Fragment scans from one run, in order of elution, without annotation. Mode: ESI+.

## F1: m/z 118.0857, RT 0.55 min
BEGIN PEAKS
(82.014, 17);
(118.088, 100)
END PEAKS

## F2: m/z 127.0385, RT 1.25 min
BEGIN PEAKS
(80.047, 5);
(84.958, 100);
(102.973, 7);
(109.030, 7);
(110.033, 8);
(127.037, 54)
END PEAKS

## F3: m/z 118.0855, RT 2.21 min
BEGIN PEAKS
(96.514, 13);
(118.086, 100)
END PEAKS

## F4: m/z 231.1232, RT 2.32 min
BEGIN PEAKS
(84.957, 9);
(101.963, 9);
(106.064, 10);
(107.063, 15);
(119.062, 10);
(123.055, 8);
(123.075, 14);
(142.020, 8);
(147.083, 14);
(158.070, 20);
(159.963, 12);
(177.009, 9);
(185.060, 12);
(186.060, 19);
(198.978, 10);
(203.091, 100);
(209.961, 9);
(225.036, 15)
END PEAKS

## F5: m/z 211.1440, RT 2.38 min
BEGIN PEAKS
(84.959, 5);
(86.080, 5);
(86.097, 9);
(98.061, 9);
(114.097, 9);
(125.070, 4);
(137.109, 6);
(138.109, 4);
(138.129, 8);
(140.049, 6);
(142.080, 3);
(143.995, 4);
(154.995, 5);
(169.084, 7);
(183.017, 4);
(183.148, 12);
(184.142, 3);
(211.147, 100)
END PEAKS

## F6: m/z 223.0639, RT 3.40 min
BEGIN PEAKS
(97.103, 22);
(112.073, 36);
(117.019, 32);
(134.983, 24);
(137.003, 35);
(137.971, 36);
(141.947, 41);
(153.000, 50);
(153.093, 23);
(159.969, 38);
(177.952, 26);
(191.005, 24);
(195.146, 42);
(196.977, 28);
(200.965, 31);
(207.035, 49);
(207.066, 22);
(208.035, 32);
(209.011, 100);
(210.915, 26);
(218.008, 18);
(223.061, 78)
END PEAKS

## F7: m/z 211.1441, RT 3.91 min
BEGIN PEAKS
(84.959, 39);
(86.095, 100);
(90.900, 36);
(98.054, 62);
(98.975, 33);
(114.092, 68);
(114.911, 23);
(125.990, 32);
(129.978, 30);
(138.120, 41);
(152.138, 32);
(154.075, 79);
(155.078, 48);
(155.151, 21);
(165.027, 38);
(173.119, 27);
(177.106, 18);
(189.083, 38)
END PEAKS

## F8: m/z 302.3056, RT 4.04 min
BEGIN PEAKS
(97.992, 6);
(106.082, 9);
(121.950, 9);
(159.032, 6);
(177.003, 5);
(179.982, 5);
(191.022, 6);
(210.909, 6);
(218.997, 5);
(233.020, 6);
(242.122, 6);
(257.210, 5);
(257.981, 6);
(261.903, 6);
(277.112, 15);
(279.022, 6);
(280.944, 9);
(280.968, 6);
(284.918, 6);
(287.775, 6);
(297.121, 6);
(302.308, 100)
END PEAKS

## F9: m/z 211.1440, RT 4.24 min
BEGIN PEAKS
(86.094, 9);
(114.088, 3);
(127.026, 5);
(138.127, 16);
(142.976, 7);
(144.940, 8);
(181.077, 5);
(183.149, 12);
(185.171, 6);
(192.007, 10);
(193.073, 6);
(195.111, 7);
(211.141, 100)
END PEAKS

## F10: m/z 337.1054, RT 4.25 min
BEGIN PEAKS
(143.082, 7);
(165.006, 4);
(204.002, 9);
(204.891, 7);
(211.141, 11);
(247.135, 9);
(247.946, 13);
(253.095, 6);
(259.110, 7);
(271.061, 4);
(288.058, 11);
(289.114, 4);
(291.087, 5);
(292.081, 4);
(319.089, 4);
(331.117, 18);
(337.102, 100)
END PEAKS

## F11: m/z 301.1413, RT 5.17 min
BEGIN PEAKS
(98.058, 8);
(150.041, 6);
(151.008, 5);
(158.006, 11);
(178.966, 7);
(180.886, 8);
(197.126, 9);
(202.099, 11);
(209.111, 7);
(216.964, 6);
(221.883, 6);
(228.936, 11);
(230.864, 7);
(245.077, 8);
(253.910, 6);
(272.882, 5);
(288.106, 6);
(289.085, 9);
(289.104, 9);
(299.175, 5);
(299.351, 8);
(301.145, 100)
END PEAKS

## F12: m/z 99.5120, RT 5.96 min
BEGIN PEAKS
(88.008, 15);
(88.022, 13);
(89.000, 8);
(96.008, 15);
(97.008, 100);
(98.008, 54)
END PEAKS

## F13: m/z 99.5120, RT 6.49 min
BEGIN PEAKS
(83.989, 8);
(88.001, 12);
(88.023, 10);
(97.008, 100)
END PEAKS

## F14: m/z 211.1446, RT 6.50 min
BEGIN PEAKS
(86.097, 7);
(114.091, 9);
(139.127, 8);
(141.114, 8);
(155.161, 9);
(168.068, 10);
(183.146, 12);
(194.121, 11);
(211.141, 100)
END PEAKS

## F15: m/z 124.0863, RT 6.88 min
BEGIN PEAKS
(74.936, 8);
(81.068, 4);
(83.048, 5);
(112.038, 4);
(116.967, 7);
(124.085, 100)
END PEAKS

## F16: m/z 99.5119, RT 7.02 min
BEGIN PEAKS
(78.999, 29);
(87.901, 8);
(88.003, 24);
(88.033, 9);
(97.009, 100);
(97.995, 12)
END PEAKS

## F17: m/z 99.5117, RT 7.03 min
BEGIN PEAKS
(88.000, 17);
(97.009, 100);
(97.044, 8);
(98.010, 18)
END PEAKS

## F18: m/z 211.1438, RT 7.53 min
BEGIN PEAKS
(81.068, 71);
(86.079, 37);
(86.098, 100);
(114.092, 47);
(126.087, 45);
(138.120, 39);
(149.061, 59);
(151.007, 27);
(154.060, 47);
(155.146, 31);
(184.160, 53);
(196.022, 47)
END PEAKS

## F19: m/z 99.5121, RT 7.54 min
BEGIN PEAKS
(74.939, 5);
(88.001, 13);
(97.009, 100);
(98.007, 8)
END PEAKS

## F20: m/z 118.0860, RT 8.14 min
BEGIN PEAKS
(76.930, 4);
(118.086, 100)
END PEAKS

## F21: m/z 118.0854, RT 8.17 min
BEGIN PEAKS
(75.924, 6);
(76.929, 12);
(94.934, 6);
(118.084, 100)
END PEAKS

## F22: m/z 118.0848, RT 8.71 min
BEGIN PEAKS
(74.937, 6);
(100.111, 5);
(118.085, 100)
END PEAKS

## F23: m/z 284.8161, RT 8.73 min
BEGIN PEAKS
(115.961, 7);
(131.975, 12);
(133.977, 13);
(140.117, 16);
(159.959, 11);
(192.870, 12);
(201.136, 12);
(210.885, 8);
(215.885, 12);
(231.908, 9);
(233.902, 19);
(235.917, 13);
(261.843, 9);
(261.893, 100);
(262.867, 9);
(279.906, 57);
(280.902, 11);
(281.877, 8)
END PEAKS

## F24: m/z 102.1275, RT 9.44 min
BEGIN PEAKS
(101.065, 6);
(101.511, 11);
(102.126, 100)
END PEAKS

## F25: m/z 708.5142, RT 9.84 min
BEGIN PEAKS
(251.050, 6);
(307.115, 2);
(327.079, 19);
(328.080, 3);
(383.140, 13);
(384.143, 4);
(439.204, 21);
(440.212, 7);
(495.265, 35);
(496.272, 9);
(551.326, 10);
(552.331, 3);
(607.392, 26);
(608.391, 10);
(663.454, 100);
(664.456, 47);
(665.467, 6);
(708.516, 4)
END PEAKS

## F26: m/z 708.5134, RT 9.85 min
BEGIN PEAKS
(251.047, 10);
(327.078, 30);
(328.078, 3);
(363.173, 2);
(383.144, 22);
(384.144, 5);
(439.203, 45);
(440.207, 12);
(495.267, 75);
(496.269, 17);
(497.276, 3);
(551.329, 18);
(552.332, 7);
(607.391, 22);
(608.390, 10);
(663.455, 100);
(664.458, 44);
(665.467, 8);
(666.476, 3);
(708.509, 9)
END PEAKS

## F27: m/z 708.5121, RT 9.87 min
BEGIN PEAKS
(251.045, 3);
(327.079, 18);
(328.083, 3);
(383.141, 9);
(439.204, 21);
(440.211, 7);
(495.266, 35);
(496.268, 11);
(497.273, 3);
(551.327, 11);
(607.392, 27);
(608.397, 9);
(663.456, 100);
(664.457, 48);
(665.460, 10);
(708.518, 8)
END PEAKS

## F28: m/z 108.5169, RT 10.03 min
BEGIN PEAKS
(82.997, 12);
(86.885, 5);
(87.004, 87);
(88.004, 42);
(90.946, 9);
(93.006, 4);
(93.954, 5);
(93.981, 7);
(94.120, 3);
(95.008, 7);
(95.986, 7);
(96.008, 89);
(97.008, 86);
(97.089, 8);
(98.012, 35);
(100.014, 7);
(105.005, 5);
(106.015, 100)
END PEAKS

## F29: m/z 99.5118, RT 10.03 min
BEGIN PEAKS
(74.937, 3);
(87.004, 3);
(88.004, 28);
(88.038, 3);
(89.002, 5);
(96.010, 10);
(97.008, 100);
(98.006, 9)
END PEAKS

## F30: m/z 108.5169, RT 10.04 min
BEGIN PEAKS
(77.997, 6);
(83.000, 3);
(86.007, 11);
(87.003, 96);
(88.002, 6);
(89.004, 2);
(95.011, 14);
(96.008, 100);
(97.009, 31);
(98.013, 5);
(99.013, 2);
(99.948, 3);
(100.000, 4);
(101.989, 3);
(102.070, 2);
(104.037, 2);
(105.014, 10);
(106.015, 26)
END PEAKS

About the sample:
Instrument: maXis 4G
Sample: run type: blank
Data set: AMG Bloom Attack
